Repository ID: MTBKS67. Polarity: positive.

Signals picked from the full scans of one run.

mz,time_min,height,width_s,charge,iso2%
188.019,42.45,9.1e3,19,-,-
1021.543,42.45,7.6e3,14,-,-
610.210,42.45,5.9e3,28,-,-
1495.712,42.48,1.2e4,27,-,-
327.271,42.48,6.4e3,21,-,-
389.772,42.54,1.5e4,15,-,-
389.765,42.54,9.5e3,14,-,-
394.313,42.57,1.0e4,8,-,-
188.019,42.57,7.2e3,13,-,-
617.514,42.62,1.2e4,36,-,-
409.247,42.62,7.9e3,8,-,-
976.547,42.62,7.6e3,17,-,-
381.035,42.65,1.6e4,54,-,-
612.208,42.65,1.2e4,24,-,-
380.023,42.65,4.8e3,17,-,-
389.270,42.68,3.4e4,27,2,-
266.232,42.68,2.8e4,67,-,-
304.641,42.68,1.0e4,144,-,-
968.633,42.68,9.0e3,8,-,-
595.472,42.68,5.9e3,12,-,-
389.250,42.68,5.1e3,15,-,-
389.765,42.71,1.1e4,12,-,-
591.499,42.71,7.0e3,17,-,-
477.299,42.71,6.9e3,21,-,-
304.637,42.71,6.7e3,14,-,-
610.268,42.71,5.2e3,7,-,-
477.293,42.73,6.1e3,19,-,-
877.540,42.76,1.7e4,97,-,-
143.118,42.76,6.6e3,21,-,-
1279.709,42.79,9.2e3,12,-,-
726.360,42.85,1.9e4,48,-,-
1103.703,42.85,1.1e4,16,-,-
379.038,42.88,3.9e4,49,-,-
376.031,42.88,1.8e4,69,-,-
408.746,42.88,1.3e4,38,-,-
714.521,42.88,9.5e3,49,-,-
779.451,42.88,8.2e3,9,-,-
376.042,42.91,2.4e4,16,-,-
775.472,42.91,7.1e3,12,-,-
852.808,42.94,1.2e4,37,-,-
843.456,42.97,1.3e4,59,-,-
775.522,43.00,2.8e4,29,-,-
489.275,43.00,8.7e3,21,-,-
380.026,43.00,6.0e3,38,-,-
389.265,43.02,3.0e4,9,-,-
780.532,43.02,2.2e4,17,-,-
394.306,43.02,1.0e4,12,-,-
1118.662,43.02,5.5e3,10,-,-
1132.740,43.05,2.2e4,80,-,-
937.542,43.05,1.9e4,83,-,-
1495.710,43.05,1.7e4,19,-,-
394.314,43.05,1.5e4,28,-,-
488.279,43.05,9.9e3,12,-,-
714.533,43.05,6.4e3,24,-,-
778.620,43.05,5.5e3,9,-,-
775.502,43.08,2.0e4,85,-,-
142.097,43.08,2.0e4,23,-,-
394.318,43.08,1.0e4,28,-,-
389.245,43.08,6.7e3,9,-,-
1279.209,43.11,1.8e4,31,-,-
306.744,43.11,1.3e4,12,-,-
937.635,43.11,1.2e4,45,-,-
1007.643,43.11,1.1e4,26,-,-
235.184,43.11,7.2e3,23,-,-
779.591,43.14,1.4e4,61,-,-
480.283,43.14,1.1e4,75,-,-
954.522,43.17,1.7e4,36,1,-
614.470,43.17,1.4e4,66,-,-
188.019,43.17,1.2e4,33,-,-
757.526,43.17,1.1e4,60,-,-
1103.706,43.17,9.9e3,16,-,-
306.746,43.17,7.3e3,24,-,-
957.066,43.20,3.0e4,85,-,-
938.545,43.20,1.1e4,111,-,-
609.264,43.23,2.4e4,221,1,-
142.097,43.23,2.3e4,24,-,-
877.039,43.23,2.1e4,79,-,-
617.514,43.23,7.9e3,14,-,-
613.443,43.23,6.7e3,31,-,-
477.299,43.26,6.2e3,19,-,-
957.568,43.28,1.9e4,62,-,-
775.553,43.28,1.8e4,42,-,-
853.142,43.28,1.5e4,59,-,-
259.517,43.28,1.0e4,9,-,-
389.283,43.28,5.8e3,17,-,-
259.515,43.31,1.2e4,12,-,-
948.575,43.31,9.6e3,10,-,-
1118.652,43.31,4.7e3,14,-,-
775.523,43.34,2.6e4,24,-,-
613.503,43.34,2.0e4,55,-,-
778.440,43.34,1.7e4,54,1,-
306.738,43.34,9.5e3,36,-,-
389.246,43.34,9.0e3,9,-,-
956.651,43.34,7.9e3,12,-,-
779.574,43.37,3.4e4,62,-,-
389.278,43.37,2.8e4,69,2,-
968.632,43.37,1.6e4,82,-,-
259.512,43.37,1.3e4,35,-,-
1133.742,43.37,1.3e4,102,-,-
780.482,43.37,8.9e3,59,-,-
